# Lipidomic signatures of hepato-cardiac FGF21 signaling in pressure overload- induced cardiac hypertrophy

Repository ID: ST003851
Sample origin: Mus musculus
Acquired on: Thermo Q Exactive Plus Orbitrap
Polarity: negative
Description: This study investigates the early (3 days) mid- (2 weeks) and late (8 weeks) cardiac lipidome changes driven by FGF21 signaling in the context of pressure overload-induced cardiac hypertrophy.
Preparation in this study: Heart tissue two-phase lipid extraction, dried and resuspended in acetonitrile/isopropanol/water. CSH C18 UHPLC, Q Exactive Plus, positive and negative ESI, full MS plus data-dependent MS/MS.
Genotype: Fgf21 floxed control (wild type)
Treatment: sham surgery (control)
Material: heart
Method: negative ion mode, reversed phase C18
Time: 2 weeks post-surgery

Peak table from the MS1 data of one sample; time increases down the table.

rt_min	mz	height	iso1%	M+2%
6.77	358.9957	8.2e4	-	-
6.77	737.0642	6.8e4	-	-
6.77	565.0319	6.5e4	-	-
6.77	587.0154	6.4e4	-	-
6.78	791.5434	2.7e5	-	-
6.78	250.9947	1.5e5	-	-
6.78	265.0106	1.3e5	-	-
6.78	890.4658	1.2e5	-	-
6.78	339.2004	1.2e5	-	-
6.78	529.0310	9.5e4	-	-
6.78	545.0259	9.2e4	-	-
6.78	308.9982	9.0e4	-	-
6.78	449.0069	8.9e4	-	-
6.78	565.0122	8.2e4	-	-
6.78	627.0290	7.9e4	-	-
6.78	595.0230	7.9e4	-	-
6.78	180.9883	7.9e4	-	-
6.78	389.0074	7.8e4	-	-
6.78	683.0550	6.5e4	-	-
6.78	655.0607	6.4e4	-	-
6.78	463.0028	6.4e4	-	-
6.78	297.1532	6.4e4	-	-
6.79	860.5461	2.0e5	-	-
6.79	791.7079	8.9e4	-	-
6.79	601.0312	7.7e4	-	-
6.79	435.0279	7.4e4	-	-
6.79	395.0356	6.8e4	-	-
6.80	235.0031	1.0e5	-	-
6.80	431.0162	9.9e4	-	-
6.80	353.0249	8.6e4	-	-
6.80	300.9919	8.5e4	-	-
6.80	255.0061	6.5e4	-	-
6.82	258.9008	1.3e5	-	-
6.82	200.9972	1.1e5	-	-
6.82	425.0256	9.0e4	-	-
6.82	216.9923	6.7e4	-	-
6.83	790.7022	1.4e5	-	-
6.83	311.1691	1.4e5	-	-
6.83	880.4456	8.4e4	-	-
6.83	563.0163	7.7e4	-	-
6.83	224.9978	6.8e4	-	-
6.83	257.0051	6.7e4	-	-
6.84	780.5185	2.9e5	52	-
6.84	509.0244	8.5e4	-	-
6.85	371.0157	1.1e5	-	-
6.85	830.4969	1.1e5	-	-
6.85	555.0294	9.1e4	-	-
6.85	661.0683	6.5e4	-	-
6.86	367.0038	1.1e5	-	-
6.86	299.0162	8.5e4	-	-
6.87	910.4394	1.4e5	-	-
6.87	381.0202	1.2e5	-	-
6.87	331.0223	1.1e5	-	-
6.87	252.9939	1.0e5	-	-
6.87	941.5399	1.0e5	-	-
6.87	559.0412	8.6e4	-	-
6.87	573.0373	8.2e4	-	-
6.89	601.0307	1.1e5	-	-
6.89	557.0253	8.9e4	-	-
6.90	589.0317	9.0e4	-	-
6.91	807.5380	2.1e5	-	-
6.91	169.0857	9.6e4	-	-
6.91	453.0189	9.0e4	-	-
6.92	921.4607	1.8e5	-	-
6.92	349.0134	1.5e5	-	-
6.92	267.0099	1.1e5	-	-
6.93	912.4406	2.4e5	-	-
6.93	975.4895	1.8e5	-	-
6.95	830.5735	3.3e5	-	-
6.95	816.5337	1.2e5	-	-
6.98	763.1998	1.7e5	-	-
6.98	415.0216	1.2e5	-	-
6.99	910.4386	2.0e5	-	-
6.99	760.5161	1.4e5	-	-
6.99	830.5340	1.1e5	-	-
6.99	202.9964	1.1e5	-	-
6.99	391.2263	8.7e4	-	-
7.00	761.8171	1.1e5	-	-
7.01	744.4988	2.3e5	-	-
7.01	661.0317	7.2e4	-	-
7.02	401.0063	1.0e5	-	-
7.02	405.0181	9.1e4	-	-
7.04	819.5384	3.2e5	-	-
7.04	792.5546	2.6e5	79	-
7.04	846.4385	1.4e5	-	-
7.04	771.5169	1.3e5	-	-
7.04	559.0415	1.1e5	-	-
7.04	874.5606	1.0e5	-	-
7.04	187.9408	9.8e4	-	-
7.04	491.0177	7.8e4	-	-
7.05	580.4951	2.7e5	46	-
7.05	821.4266	1.7e5	-	-
7.05	180.9889	1.2e5	-	-
7.05	197.0022	8.4e4	-	-
7.05	613.0507	7.7e4	-	-
7.05	403.0227	7.6e4	-	-
7.05	641.0452	7.0e4	-	-
7.07	820.4239	1.8e5	-	-
7.07	786.5666	1.5e5	71	-
7.07	431.0162	1.2e5	-	-
7.07	413.0261	1.1e5	-	-
7.07	333.0186	1.1e5	-	-
7.07	235.0029	8.6e4	-	-
7.07	561.0372	7.7e4	-	-
7.07	194.9876	7.3e4	-	-
7.07	487.0208	7.1e4	-	-
7.07	281.0055	6.7e4	-	-
7.09	162.8921	1.2e5	-	-
7.09	152.9954	1.1e5	-	-
7.09	373.0115	1.1e5	-	-
7.09	349.0134	1.1e5	-	-
7.09	226.9943	9.9e4	-	-
7.09	595.0226	9.2e4	-	-
7.09	577.0326	8.8e4	-	-
7.09	561.0204	7.9e4	-	-
7.09	323.0139	1.1e5	-	-
7.09	527.0352	1.1e5	-	-
7.09	966.5543	8.8e4	-	-
7.09	393.0204	8.1e4	-	-
7.11	937.4541	2.9e5	69	-
7.11	936.4549	1.9e5	-	-
7.11	473.2828	7.0e4	-	-
7.12	886.4550	2.4e5	-	-
7.12	170.9898	9.0e4	-	-
7.12	234.9995	8.9e4	-	-
7.12	212.9972	7.4e4	-	-
7.12	187.0965	6.9e4	-	-
7.12	247.0032	6.6e4	-	-
7.13	845.4491	1.9e5	-	-
7.13	218.9878	1.4e5	-	-
7.13	267.0098	1.2e5	-	-
7.14	744.5644	1.7e5	-	-
7.14	571.0405	8.5e4	-	-
7.15	887.4589	1.4e5	-	-
7.17	633.0384	9.7e4	-	-
7.18	880.5983	2.9e5	-	-
7.18	832.5511	1.6e5	-	-
7.18	299.0161	1.4e5	-	-
7.18	793.5388	1.3e5	-	-
7.18	593.0446	8.4e4	-	-
7.18	152.9956	7.7e4	-	-
7.19	857.5149	1.2e5	-	-
7.19	787.8008	1.2e5	-	-
7.19	527.0349	1.0e5	-	-
7.20	495.0290	1.0e5	-	-
7.21	743.5217	1.6e5	-	-
7.21	497.0248	1.3e5	-	-
7.21	235.0031	1.2e5	-	-
7.22	774.5309	3.2e5	67	-
7.22	868.5354	2.0e5	47	-
7.22	233.0039	1.6e5	-	-
7.22	756.5193	1.3e5	-	-
7.22	463.0227	1.2e5	-	-
7.23	159.9775	1.6e5	-	-
7.23	233.1543	1.2e5	-	-
7.23	559.0416	9.6e4	-	-
7.23	249.0189	8.7e4	-	-
7.25	856.5117	1.7e5	-	-
7.25	707.0534	1.1e5	-	-
7.25	443.0162	9.3e4	-	-
7.25	358.9962	7.0e4	-	-
7.26	950.4917	1.4e5	-	-
7.26	215.0131	9.2e4	-	-
7.27	753.5534	2.7e5	27	-
7.27	742.5218	2.3e5	44	-
7.27	983.4960	1.2e5	-	-
7.27	833.5549	1.0e5	-	-
7.27	770.5143	8.5e4	-	-
7.27	513.0195	8.0e4	-	-
7.27	216.9922	6.9e4	-	-
7.29	916.5393	2.4e5	87	-
7.29	870.5477	1.3e5	-	-
7.29	609.0388	8.6e4	-	-
7.29	557.0256	7.9e4	-	-
7.29	236.9953	7.5e4	-	-
7.29	230.9875	7.5e4	-	-
7.30	951.4908	2.4e5	64	19
7.30	766.5400	1.3e5	55	-
7.30	234.9996	1.1e5	-	-
7.30	483.0457	9.2e4	-	-
7.30	185.0021	8.5e4	-	-
7.30	493.0133	8.5e4	-	-
7.30	675.0474	8.0e4	-	-
7.30	224.9951	7.0e4	-	-
7.30	317.0061	6.8e4	-	-
7.31	200.9972	1.3e5	-	-
7.31	152.9956	1.1e5	-	-
7.31	643.0410	7.3e4	-	-
7.31	697.0502	6.8e4	-	-
7.32	615.0463	9.6e4	-	-
7.32	205.0086	9.4e4	-	-
7.32	501.0368	8.6e4	-	-
7.32	519.0271	8.2e4	-	-
7.32	348.9936	7.6e4	-	-
7.32	176.9970	7.6e4	-	-
7.32	190.9928	7.4e4	-	-
7.32	164.9957	7.2e4	-	-
7.32	597.0190	7.2e4	-	-
7.32	523.0400	6.8e4	-	-
7.32	363.0097	6.5e4	-	-
